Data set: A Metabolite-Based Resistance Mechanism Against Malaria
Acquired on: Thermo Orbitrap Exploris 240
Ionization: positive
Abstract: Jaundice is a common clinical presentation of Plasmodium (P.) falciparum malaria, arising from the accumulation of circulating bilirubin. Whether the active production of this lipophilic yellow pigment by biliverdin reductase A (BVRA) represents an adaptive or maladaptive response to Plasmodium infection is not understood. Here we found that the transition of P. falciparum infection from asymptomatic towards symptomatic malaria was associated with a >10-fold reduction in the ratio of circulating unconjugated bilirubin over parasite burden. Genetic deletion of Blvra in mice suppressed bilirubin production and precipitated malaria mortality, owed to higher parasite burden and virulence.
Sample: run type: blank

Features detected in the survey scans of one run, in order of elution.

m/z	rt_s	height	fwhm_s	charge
157.1696	567	1.1e4	64	-
333.3287	567	9.9e3	33	-
366.2843	567	9.8e3	11	-
142.1223	567	9.7e3	19	-
163.9646	568	1.3e4	16	-
608.3839	568	1.3e4	59	-
215.0886	568	1.2e4	21	-
377.8062	569	1.3e4	22	-
384.3101	569	1.0e4	6	-
402.2325	569	9.8e3	8	-
390.8553	569	9.8e3	17	-
284.1697	570	1.3e4	21	-
471.7962	570	1.2e4	9	-
101.1152	570	1.1e4	33	-
557.4440	570	1.1e4	34	-
211.1994	570	1.0e4	40	-
289.8314	570	9.8e3	10	-
116.1261	571	2.7e4	211	-
241.1835	571	1.2e4	43	-
354.2843	571	1.2e4	25	-
65.0190	571	1.1e4	24	-
350.8454	572	1.3e4	133	-
181.1695	572	1.0e4	21	-
84.0635	573	1.1e4	43	-
226.1797	573	1.1e4	21	-
276.1954	576	9.9e3	17	-
172.0667	577	2.5e4	13	-
212.2117	577	2.2e4	166	-
254.8807	577	1.8e4	80	-
497.4232	577	1.2e4	10	-
202.9982	577	1.2e4	25	-
153.1383	577	1.1e4	114	-
352.2322	577	1.1e4	28	-
541.4492	577	1.0e4	7	-
253.1640	577	9.9e3	8	-
103.1308	578	9.9e3	20	-
252.1437	579	1.6e4	38	-
389.2499	579	1.2e4	19	-
254.2667	579	1.0e4	5	-
377.3256	580	1.0e4	16	-
239.0967	581	1.9e4	7	-
169.1332	581	1.8e4	49	-
364.0104	581	1.7e4	8	-
215.9828	581	1.3e4	109	-
233.1855	581	1.2e4	59	-
218.9777	581	1.1e4	17	-
312.1945	581	1.1e4	5	-
252.1882	581	1.1e4	68	-
402.2325	581	1.0e4	8	-
283.0693	582	6.2e4	8	-
297.1585	582	4.0e4	7	-
141.9830	582	3.6e4	198	-
240.1025	582	2.4e4	8	-
299.0432	582	2.0e4	9	-
182.9807	582	1.8e4	69	-
317.0069	582	1.8e4	8	-
295.0250	582	1.5e4	9	-
182.0219	582	1.3e4	113	-
173.1069	582	1.3e4	26	-
247.1082	582	1.3e4	25	-
146.1173	582	1.2e4	40	-
184.1440	582	1.1e4	59	-
277.0613	583	5.9e4	8	-
240.1052	583	2.9e4	6	-
296.0229	583	2.3e4	8	-
353.9815	583	1.5e4	8	-
477.2036	583	1.2e4	4	-
158.1172	583	1.1e4	83	-
351.0566	583	1.1e4	6	-
212.1641	583	9.9e3	18	-
454.3729	583	9.7e3	6	-
337.0493	584	2.2e4	9	-
312.2374	584	1.1e4	29	-
310.2300	584	1.0e4	12	-
524.3599	585	1.1e4	23	-
161.1645	585	1.0e4	16	-
192.1590	585	9.7e3	20	-
285.2095	586	1.4e4	17	-
155.1063	586	1.2e4	59	-
129.1383	586	1.1e4	57	-
199.9876	586	1.1e4	13	-
76.0940	586	1.0e4	30	-
332.3202	587	1.5e4	16	-
227.1274	587	1.1e4	13	-
392.3727	588	1.7e4	154	-
266.1511	588	1.4e4	10	-
356.2635	588	1.1e4	12	-
557.4437	588	1.0e4	15	-
396.3313	588	9.7e3	7	-
237.1692	589	1.4e4	76	-
381.3397	591	1.3e4	143	-
284.1698	591	1.2e4	25	-
365.8506	591	1.1e4	8	-
171.1852	591	1.0e4	14	-
362.8697	592	1.3e4	24	-
365.3448	592	1.2e4	92	-
274.1415	592	1.2e4	18	-
96.0805	592	1.2e4	30	-
74.1048	592	1.2e4	9	-
616.1751	592	1.1e4	55	-
218.1075	592	9.8e3	14	-
203.9475	593	1.6e4	7	-
79.0428	593	1.6e4	7	-
101.0707	593	1.5e4	155	-
202.9498	593	1.3e4	7	-
502.3472	593	1.2e4	13	-
144.0652	594	1.2e4	39	-
363.3097	594	1.1e4	51	-
254.2666	594	1.1e4	6	-
760.2183	595	1.2e4	172	-
330.2269	595	1.0e4	17	-
300.2528	595	9.9e3	8	-
183.1681	596	1.7e4	120	-
361.3651	596	1.3e4	49	-
367.2683	596	1.1e4	61	-
270.1906	596	1.1e4	8	-
146.1537	596	1.0e4	9	-
130.1053	597	1.8e4	54	-
345.2306	597	1.5e4	149	-
186.1485	597	1.0e4	12	-
124.0754	598	1.3e4	128	-
455.8223	598	1.2e4	19	-
332.3432	598	1.1e4	14	-
368.8644	598	1.1e4	31	-
74.0975	599	6.2e4	18	-
173.1069	599	1.3e4	176	-
308.8896	600	1.1e4	19	-
337.3137	600	1.0e4	14	-
210.1961	601	5.7e4	305	-
252.1437	601	2.5e4	28	-
147.0761	601	2.4e4	9	-
71.0602	601	1.1e4	12	-
280.2630	601	1.1e4	19	-
112.0503	601	1.0e4	53	-
178.0351	601	9.8e3	8	-
497.4231	601	9.7e3	42	-
658.5084	602	1.3e4	127	-
186.1120	602	1.1e4	13	-
498.3991	602	1.0e4	7	-
422.3832	603	1.7e4	198	-
295.2109	603	1.4e4	360	-
74.1000	603	1.1e4	9	-
227.1750	603	1.1e4	18	-
144.1016	603	1.1e4	32	-
151.9494	603	1.0e4	18	-
72.0442	603	1.0e4	6	-
186.1961	604	2.1e4	113	-
132.0652	605	1.3e4	19	-
456.8200	605	1.1e4	31	-
185.9775	605	1.0e4	17	-
288.9216	605	1.9e4	63	-
226.1797	605	1.3e4	205	-
388.8326	605	1.2e4	18	-
163.9647	605	1.1e4	22	-
369.8622	606	1.3e4	20	-
171.1852	606	1.2e4	19	-
709.5134	607	2.4e4	209	-
227.1274	607	1.2e4	125	-
218.9777	607	1.1e4	15	-
328.2323	608	2.3e4	289	-
378.3570	608	2.2e4	188	-
332.8792	608	1.4e4	14	-
354.2843	609	1.2e4	96	-
352.2323	610	1.1e4	21	-
513.4179	611	1.2e4	157	-
370.2791	611	1.1e4	52	-
341.9036	611	9.8e3	27	-
524.3597	612	1.2e4	11	-
185.1644	614	4.6e4	235	-
192.9758	614	3.5e4	268	-
209.1380	614	1.8e4	92	-
258.1096	615	2.6e4	6	-
158.1172	615	1.2e4	41	-
325.2478	615	1.0e4	19	-
211.1994	615	9.8e3	14	-
332.2061	615	9.7e3	22	-
382.2792	615	9.7e3	33	-
234.9615	617	2.1e4	7	-
154.0205	617	1.7e4	7	-
233.9636	617	1.7e4	7	-
169.9944	617	1.4e4	7	-
316.2112	617	1.2e4	265	-
318.2269	617	1.2e4	156	-
183.0197	617	1.1e4	27	-
146.1649	617	1.0e4	23	-
63.0480	617	1.7e4	6	-
223.1536	617	1.4e4	141	-
62.0599	617	1.4e4	115	-
215.9909	617	1.2e4	5	-
173.1168	617	1.1e4	13	-
84.0635	617	1.1e4	41	-
308.2789	617	1.0e4	52	-
76.0940	619	1.0e4	35	-
464.3572	620	1.2e4	142	-
334.2218	620	1.1e4	66	-
832.2381	621	1.2e4	16	-
330.2633	621	1.1e4	43	-
226.1296	621	1.1e4	50	-
167.1175	621	1.0e4	14	-
199.9876	621	1.0e4	24	-
145.1696	622	2.3e4	185	-
106.0860	622	1.3e4	21	-
369.8624	622	1.2e4	12	-
352.3050	622	1.1e4	29	-
370.2943	622	1.0e4	26	-
192.1590	622	9.7e3	17	-
331.1175	623	1.2e4	22	-
101.1152	623	1.2e4	53	-
360.2374	623	1.2e4	7	-
212.1641	623	1.1e4	71	-
74.1049	624	1.3e4	182	-
332.3175	625	1.2e4	55	-
72.0442	625	1.0e4	10	-
280.0961	625	1.0e4	12	-
280.2629	625	9.7e3	7	-
268.1749	626	1.2e4	30	-
230.1746	626	1.1e4	13	-
240.9023	626	9.7e3	38	-
436.3987	627	1.5e4	234	-
174.1121	627	1.1e4	7	-
332.3430	627	1.0e4	18	-
155.1063	628	1.3e4	41	-
168.1573	628	1.2e4	14	-
81.0445	628	1.0e4	7	-
274.1415	629	1.4e4	118	-
172.1692	629	1.2e4	56	-
466.4092	629	1.1e4	23	-
163.1227	629	1.2e4	153	-
254.8808	629	1.2e4	14	-
389.2569	629	1.2e4	6	-
195.1543	630	1.6e4	8	-
145.1333	631	2.3e4	373	-
454.3729	631	1.1e4	8	-
352.3051	631	9.8e3	12	-
323.8846	632	1.6e4	122	-
171.1852	632	1.2e4	65	-
134.1173	633	4.4e4	364	-
296.2578	633	1.0e4	18	-
183.0777	633	9.9e3	13	-
306.8944	635	2.1e4	41	-
185.1281	635	1.3e4	78	-
298.8612	636	1.0e4	6	-
524.3599	636	1.0e4	8	-
332.3434	637	1.1e4	18	-
137.1070	637	1.0e4	20	-
305.1565	637	1.0e4	20	-
502.3470	638	1.2e4	13	-
163.9647	638	1.1e4	28	-
215.9828	640	1.3e4	53	-
201.1093	640	1.1e4	18	-
120.0805	640	9.8e3	9	-
230.1746	641	1.1e4	32	-
157.1696	641	1.1e4	49	-
206.1899	641	1.1e4	11	-
312.2291	641	9.8e3	11	-
324.2374	642	1.3e4	144	-
352.2452	642	1.3e4	13	-
194.9746	643	2.2e4	191	-
644.4928	643	1.2e4	53	-
218.9778	643	1.0e4	21	-
288.0837	644	9.8e3	10	-
180.8940	645	1.4e4	57	-
331.1176	645	1.2e4	38	-
284.1698	645	1.1e4	40	-
267.1797	645	1.1e4	46	-
142.9382	646	2.3e4	59	-
384.3101	646	1.3e4	210	-
186.1485	646	1.1e4	15	-
305.9118	646	1.0e4	10	-
280.0961	648	1.2e4	8	-
87.0438	648	9.8e3	17	-
174.1121	648	9.8e3	18	-
237.9448	649	2.9e4	53	-
74.0945	650	4.1e4	6	-
142.1223	650	1.1e4	20	-
181.1695	651	1.0e4	13	-
129.1383	652	1.2e4	76	-
120.0805	652	1.2e4	6	-
332.2061	652	1.1e4	30	-
377.3256	652	9.6e3	17	-
258.9289	653	1.9e4	72	-
361.3651	653	1.2e4	23	-
259.9267	653	1.1e4	28	-
100.9667	653	1.0e4	6	-
402.2325	653	1.2e4	14	-
286.2372	653	1.1e4	16	-
277.9735	653	1.0e4	8	-
327.0074	654	9.7e3	5	-
448.3623	655	1.4e4	296	-
354.2479	655	1.3e4	56	-
103.1308	655	1.0e4	12	-
304.1749	655	9.7e3	6	-
161.1645	656	1.5e4	101	-
280.2630	656	1.1e4	22	-
298.9655	657	1.4e4	6	-
146.1648	657	1.1e4	6	-
314.2684	657	1.1e4	25	-
363.3097	657	1.1e4	41	-
152.0735	658	3.6e4	6	-
251.0208	658	2.9e4	7	-
213.0146	658	1.3e4	7	-
255.0020	658	1.3e4	7	-
155.0811	658	1.1e4	19	-
192.1589	658	1.0e4	15	-
197.0407	659	4.8e4	6	-
135.0663	659	3.6e4	8	-
232.0502	659	2.2e4	6	-
299.9633	659	1.8e4	9	-
259.0110	659	1.7e4	7	-
219.0225	659	1.6e4	8	-
88.0576	659	1.6e4	4	-
250.0229	659	1.4e4	5	-
96.0805	659	1.3e4	130	-
267.9529	659	1.2e4	4	-
72.0442	659	1.1e4	36	-
273.0027	660	2.5e4	7	-
480.3338	660	1.3e4	28	-
312.2374	661	1.1e4	26	-
97.0394	661	1.0e4	12	-
164.9201	662	1.7e4	72	-
106.0860	662	1.1e4	32	-
74.0950	663	6.4e4	18	-
218.9742	663	1.4e4	84	-
216.2066	663	1.2e4	40	-
367.2683	664	1.2e4	45	-
276.8586	665	1.1e4	11	-
137.1070	665	9.9e3	18	-
176.9520	666	1.1e4	6	-
332.3435	666	1.1e4	10	-
286.2370	666	9.7e3	21	-
236.9470	667	1.8e4	74	-
94.0618	667	1.2e4	19	-
177.1593	667	1.1e4	24	-
314.2166	667	1.0e4	9	-
304.1749	667	1.2e4	39	-
153.1383	667	1.1e4	23	-
62.0599	667	1.1e4	83	-
497.4232	667	1.0e4	11	-
333.3286	668	9.8e3	11	-
198.1484	669	1.3e4	46	-
214.1796	669	1.1e4	16	-
277.9734	670	1.1e4	15	-
377.3257	670	1.1e4	12	-
409.3709	671	1.3e4	28	-
84.0635	671	1.2e4	41	-
173.1644	671	1.0e4	17	-
144.1016	672	1.0e4	64	-
368.8644	672	9.8e3	13	-
185.1280	674	1.5e4	120	-
402.2325	674	1.0e4	14	-
331.1176	674	1.0e4	8	-
101.1152	674	9.9e3	30	-
171.0054	675	1.1e4	49	-
199.9986	675	1.0e4	6	-
221.1137	675	9.7e3	8	-
74.0976	676	7.1e4	9	-
453.3970	676	1.4e4	66	-
351.8432	677	1.1e4	44	-
74.0948	678	6.6e4	6	-
296.2578	678	1.2e4	74	-
202.9150	678	1.0e4	13	-
73.0840	678	1.1e4	93	-
252.1437	678	1.0e4	19	-
74.0876	679	1.2e4	89	-
352.3051	680	1.1e4	49	-
259.9267	680	1.1e4	13	-
236.9079	680	1.0e4	6	-
137.0707	680	1.0e4	10	-
308.0905	681	4.3e4	12	-
308.2789	681	1.2e4	41	-
332.3431	681	1.0e4	6	-
254.8807	681	1.0e4	15	-
369.8623	682	1.4e4	89	-
177.1131	682	1.3e4	53	-
314.2683	682	1.2e4	37	-
332.3178	682	1.1e4	28	-
97.0394	682	1.1e4	28	-
330.2269	683	1.2e4	30	-
313.8371	683	1.0e4	52	-
100.9667	683	1.0e4	12	-
186.1484	684	9.7e3	13	-
304.8953	685	1.1e4	32	-
178.0351	685	1.0e4	47	-
223.1536	686	1.5e4	107	-
350.8454	686	1.3e4	59	-
112.0503	686	1.2e4	26	-
524.3597	686	1.1e4	9	-
361.3650	686	1.1e4	32	-
329.0044	687	1.0e4	34	-
207.1586	688	9.8e3	14	-
202.2274	689	3.1e4	64	-
106.0860	689	1.4e4	138	-
241.1835	689	1.4e4	301	-
173.1168	689	1.2e4	148	-
183.9445	689	1.2e4	11	-
185.9775	689	1.1e4	13	-
480.3339	690	1.1e4	16	-
257.2219	691	1.5e4	350	-
176.9523	691	1.1e4	11	-
200.1641	691	1.1e4	72	-
